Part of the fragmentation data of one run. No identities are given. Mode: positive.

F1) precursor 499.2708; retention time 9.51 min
499.2748	999
497.4031	63
497.2677	189
497.2267	63
496.5458	80
496.4782	49
361.2584	42
325.1544	55
284.8023	93
269.1163	51
255.1037	82
251.1089	53
235.1133	101
223.0770	51
221.0604	42
209.0583	55
195.0798	48
184.8686	100
181.0636	158
177.0641	46
165.0310	46
155.1170	44
147.0594	48
137.0326	54
123.0545	63
123.0131	61

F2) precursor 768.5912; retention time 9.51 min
768.5881	137
766.6276	48
766.5696	35
765.5796	21
710.5182	55
709.5163	139
708.5015	21
707.4983	47
625.5162	25
585.5120	21
563.5424	50
362.2685	21
361.2650	45
336.3169	23
322.3097	41
321.3061	78
185.0565	41
184.0528	999
146.9573	65

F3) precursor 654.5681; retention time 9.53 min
654.5672	999
652.5511	37
652.3273	15
651.4178	12
651.3494	12
651.3153	13
611.5530	24
610.5546	26
608.5344	19
398.3249	25
369.3376	12
340.2479	25
339.2439	150
311.2087	26
311.1397	12
309.1208	17
277.1317	13
275.1088	12
258.2376	12
257.2328	17
245.0995	85
239.2211	29
237.2074	41
228.1805	16
219.1960	16
209.0603	17
203.1584	16
197.0572	14
175.1256	18
157.0277	14
149.1102	12
144.0795	23
99.0124	16
95.0519	14
85.9973	13
84.9950	116

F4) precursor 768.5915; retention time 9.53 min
768.5886	128
766.6351	37
766.5732	48
711.5201	22
710.5193	65
709.5146	157
708.5027	26
707.5030	70
626.5176	20
625.5222	32
564.5421	21
563.5389	32
371.2460	21
361.2657	37
336.3170	27
322.3078	38
321.3033	86
185.0554	62
184.0526	999
146.9568	80
86.0632	26

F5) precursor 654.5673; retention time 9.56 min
654.5668	999
652.5641	26
652.5283	23
651.6089	13
651.4957	13
651.4260	25
651.3444	20
611.5504	13
610.5549	39
423.1961	13
398.3087	16
355.2221	22
340.2468	41
339.2463	101
339.1832	19
325.1502	13
311.2126	17
283.1844	13
275.2411	15
269.1579	14
267.1042	14
257.2362	19
246.1003	27
245.0992	108
239.2206	48
237.2104	22
225.0919	16
219.1952	14
209.0589	20
175.1249	13
144.0750	15
123.0151	19
119.0599	20
97.0701	14
85.9984	14
84.9951	138

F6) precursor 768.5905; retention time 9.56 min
768.5883	198
766.6434	42
766.5753	82
765.6543	22
710.5205	50
709.5155	173
707.5010	61
625.5141	51
563.5371	46
437.1888	21
361.2663	51
336.3148	23
322.3089	31
321.3046	170
185.0552	51
184.0527	999
146.9570	88
124.9705	26

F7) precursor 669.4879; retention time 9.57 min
669.4866	686
667.5724	31
667.5223	50
667.3725	22
666.5706	46
560.5023	34
548.5350	24
542.4857	44
530.5247	29
528.5114	34
357.1980	24
311.2856	57
289.1645	42
283.2535	22
263.1001	22
262.1290	70
262.0987	97
261.0958	999
209.0615	20
147.9896	62

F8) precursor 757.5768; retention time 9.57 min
757.5784	999
755.6158	100
755.5792	122
755.4415	26
754.6003	88
754.5113	29
739.5562	33
708.6185	27
656.4763	25
655.4673	28
615.5206	23
614.5551	79
613.5524	170
456.3939	23
447.2825	55
420.2525	38
419.2510	110
377.2187	24
351.2067	26
350.1901	109
349.1907	578
339.2812	47
331.1792	44
330.2701	24
313.1601	25
261.0930	63
233.0992	37
196.0508	73
194.9846	25
185.0591	32
184.0524	371
175.1293	23
149.1074	29
123.0105	32
109.0719	28
85.0674	24

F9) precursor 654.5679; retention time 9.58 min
654.5676	999
652.5500	61
652.3850	18
651.5238	19
651.4602	19
610.5604	43
608.5382	17
398.3232	26
393.2179	16
341.1988	17
340.2515	28
339.2434	79
331.2526	13
323.1350	15
311.2108	18
295.1349	19
291.2583	14
283.2519	18
277.1259	14
269.1634	27
245.0990	72
239.2213	35
237.2015	25
227.1070	14
184.8685	13
177.0654	13
161.1113	21
153.1053	14
144.0771	26
135.0905	23
123.0900	21
121.0736	16
119.0581	82
109.0728	25
97.0699	17
84.9948	151

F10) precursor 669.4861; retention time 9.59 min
669.4874	896
667.5698	25
667.5126	93
667.3891	29
667.3405	21
666.5734	68
666.4971	35
560.5007	66
530.5289	28
357.1979	25
353.2637	25
312.2835	23
311.2799	36
289.1654	94
264.2561	20
263.1027	23
262.1003	192
261.0959	999
235.1169	22
147.9881	37
119.0573	60

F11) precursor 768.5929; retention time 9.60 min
768.5922	173
766.6391	47
766.5766	94
765.6271	23
765.5699	33
711.5183	20
710.5219	74
709.5162	103
708.5045	41
707.5008	78
626.5161	21
625.5170	24
583.5019	21
564.5445	21
563.5342	40
561.5275	38
361.2693	53
336.3157	22
322.3093	54
321.3031	125
185.0560	69
184.0527	999
146.9573	47
85.0700	20

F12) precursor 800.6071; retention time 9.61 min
800.6067	999
798.6401	22
797.6243	15
545.3669	7
544.3642	7
472.3609	10
185.0560	33
184.0527	304
178.0879	22
132.0760	87
105.0802	8
104.0764	182
86.0640	8

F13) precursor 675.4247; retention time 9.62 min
675.4244	999
673.5170	79
673.3503	20
672.5438	37
672.4910	38
617.4798	15
612.5111	13
548.5381	31
541.3461	12
531.5381	20
530.5279	60
520.5148	13
405.1803	12
384.3547	22
383.3640	33
357.1881	17
355.1365	13
331.2549	14
327.1638	15
308.2849	17
307.1725	17
293.0906	12
289.1637	20
287.1482	17
284.8051	12
264.2577	33
263.1053	16
262.0998	15
255.1079	20
243.1955	12
233.0734	13
219.1938	13
159.0936	21
149.1092	12
147.0963	18
123.0149	14

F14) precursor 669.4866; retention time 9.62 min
669.4860	792
667.5154	43
666.5816	32
542.4844	21
353.2591	25
311.2809	37
289.1662	88
262.0988	133
261.0959	999
147.9895	26

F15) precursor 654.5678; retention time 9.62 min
654.5676	999
652.6212	19
652.5682	47
651.5935	18
651.5151	20
651.4460	29
651.3572	23
641.2120	19
611.5665	27
610.5596	36
355.2157	24
340.2474	66
339.2456	132
323.1391	28
321.1169	24
311.2105	66
307.1373	27
284.8008	21
278.1371	17
245.0989	69
239.2205	25
237.2048	39
235.1131	32
197.0580	27
184.8680	20
181.0612	27
165.1427	17
144.0808	21
143.0764	17
135.0899	25
123.0880	37
123.0150	38
119.0580	60
111.0148	20
95.0518	38
84.9948	116

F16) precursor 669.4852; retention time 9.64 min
669.4860	876
667.5672	21
667.5129	29
666.5626	44
560.5024	21
542.4850	23
311.2852	38
289.1657	47
283.2520	20
264.2560	21
263.0978	21
262.0994	169
261.0949	999
147.9887	31

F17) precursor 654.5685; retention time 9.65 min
654.5685	999
652.5685	31
652.5021	35
651.5096	20
651.4576	35
651.3243	23
610.5662	25
383.3599	24
339.2460	83
339.1832	18
311.2084	47
309.1181	27
289.1636	20
283.2475	18
279.1064	24
270.1591	18
267.1101	24
265.0919	20
257.2357	34
246.1537	19
245.1011	37
241.1310	44
239.2216	29
237.2050	20
237.0892	36
235.1165	47
207.0825	20
193.0635	25
181.0623	33
176.1271	18
161.1099	18
149.1110	19
144.0782	27
123.0905	19
123.0142	38
84.9956	94

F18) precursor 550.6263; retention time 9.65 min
550.6268	999
548.4350	12
547.4427	18
547.3171	8
534.6036	8
534.5563	15
505.4622	9
503.3313	7
494.0036	10
479.2360	8
407.1955	11
351.1665	10
299.3359	10
298.3301	24
296.3199	39
296.0504	7
293.1586	11
284.2766	14
282.2749	7
269.2890	8
268.2868	34
267.1064	7
253.1268	8
237.0940	12
235.1860	9
235.0835	7
233.0995	11
223.0753	10
221.1332	17
209.1007	8
195.0416	7
193.0314	7
184.8659	12
181.0619	10
179.0453	8
111.0892	7

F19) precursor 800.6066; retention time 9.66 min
800.6067	999
798.6387	18
797.6290	21
544.3691	8
472.3574	13
186.0557	6
185.0567	32
184.0528	275
178.0867	21
133.0783	12
132.0757	92
124.9721	6
105.0801	9
104.0765	205
86.0628	9

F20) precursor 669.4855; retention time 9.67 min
669.4843	783
667.5154	31
560.4997	34
311.2836	27
289.1653	41
262.0984	153
261.0961	999
147.9883	30

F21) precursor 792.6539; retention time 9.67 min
792.6541	197
789.5918	25
594.5223	31
185.0561	49
184.0525	999
146.9569	21
128.1166	65

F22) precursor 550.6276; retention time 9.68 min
550.6263	999
548.6171	7
548.3957	7
547.4365	8
547.3626	14
534.5640	9
439.2320	7
405.2193	7
379.1654	13
355.1725	7
339.1652	7
335.1811	10
323.1331	9
298.3345	16
297.3199	15
296.3166	20
296.2464	6
279.1062	6
277.1598	6
269.2892	7
268.2845	18
263.1591	7
263.1137	7
253.0927	7
239.1085	6
237.0917	11
235.1138	13
209.0606	9
191.0849	8
184.8660	6
179.0461	10
163.0499	9
161.0675	6
151.0507	7
135.0916	7
124.9943	8

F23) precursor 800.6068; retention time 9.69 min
800.6061	999
798.6345	25
797.6280	14
544.3637	7
472.3639	10
185.0563	23
184.0529	272
178.0870	19
132.0756	89
105.0798	14
104.0765	214
86.0629	12

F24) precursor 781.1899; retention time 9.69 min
781.1902	999
779.6635	12
779.5255	15
778.6639	25
777.6605	25
693.4829	6
447.2773	8
446.1174	6
431.0837	8
430.0811	5
429.0901	5
373.0920	9
372.0918	6
361.0184	16
360.0224	7
359.0215	7
358.0582	8
357.0574	22
356.0638	20
355.0619	17
300.0475	11
299.0491	15
284.9941	5
225.0362	6
223.0473	13
184.0523	35

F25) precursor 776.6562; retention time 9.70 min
776.6576	565
774.5936	120
774.5418	152
773.6258	162
773.5634	121
446.1134	84
445.1147	79
431.0764	63
430.0857	84
429.0815	221
373.0858	77
372.0926	139
371.0931	345
361.0161	85
360.0187	91
359.0186	371
357.0599	217
356.0618	299
355.0625	999
342.0116	59
341.0096	90
301.0489	64
300.0497	107
299.0505	393
297.0713	101
285.9974	51
284.9971	183
281.0383	104
266.9842	69
228.1774	49
225.0247	75
223.0461	294
185.0581	54
184.0524	648
167.0331	64
163.9850	50

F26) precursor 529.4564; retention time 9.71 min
529.4567	999
527.4464	78
527.3990	53
527.2372	34
526.2877	22
473.3177	32
363.1670	23
353.1817	19
331.0577	20
311.1312	19
255.1078	21
242.8354	19
226.9288	23
209.0609	37
203.0860	19
190.8803	20
184.8695	41
179.0837	23
158.9401	30
153.0598	21
137.0719	19
137.0310	20
132.9610	31
95.0535	22
90.9440	26

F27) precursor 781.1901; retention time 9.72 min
781.1907	999
779.6444	6
779.5192	8
778.6658	14
777.6645	13
431.0830	8
430.0790	5
373.0867	8
372.0994	8
371.0939	10
361.0165	8
360.0212	10
359.0210	10
357.0599	22
356.0625	22
355.0617	30
301.0495	9
300.0518	11
299.0491	13
286.9968	8
284.9979	11
225.0262	8
224.0476	5
223.0483	11
184.0532	32

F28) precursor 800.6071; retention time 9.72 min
800.6066	999
798.6376	23
798.5626	5
798.1631	7
797.6266	21
544.3746	7
472.3583	8
185.0563	23
184.0527	254
178.0858	16
132.0753	52
105.0803	12
104.0766	146
86.0624	13

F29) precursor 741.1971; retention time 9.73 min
739.5645	65
603.5331	22
415.0319	32
359.0196	55
315.1817	34
300.0492	33
299.0510	110
281.0399	26
239.0799	29
185.0564	50
184.0526	999
167.0325	22
149.0204	30
147.0409	22
124.9725	29

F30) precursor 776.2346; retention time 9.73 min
774.5900	308
774.5510	301
773.6243	268
773.5746	329
772.6222	137
758.6537	91
733.5259	39
731.5024	57
445.1177	58
431.0832	36
430.0886	60
429.0847	93
373.0886	77
372.0922	77
371.0943	135
365.1857	68
360.0185	34
359.0189	111
357.0613	69
356.0641	79
355.0609	344
347.2481	42
300.0547	41
299.0524	151
297.0688	61
284.9939	51
281.0347	37
255.1985	34
228.1785	57
223.0489	95
197.0617	41
185.0542	106
184.0526	999
167.0371	41
163.9855	54
123.0123	33

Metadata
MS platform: maXis
Study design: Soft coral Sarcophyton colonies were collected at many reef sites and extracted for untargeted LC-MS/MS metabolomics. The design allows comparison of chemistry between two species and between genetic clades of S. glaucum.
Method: C18 reverse phase, ESI positive, maXis
Run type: blank
Study: Sarcophyton coral samples from Palau
MassIVE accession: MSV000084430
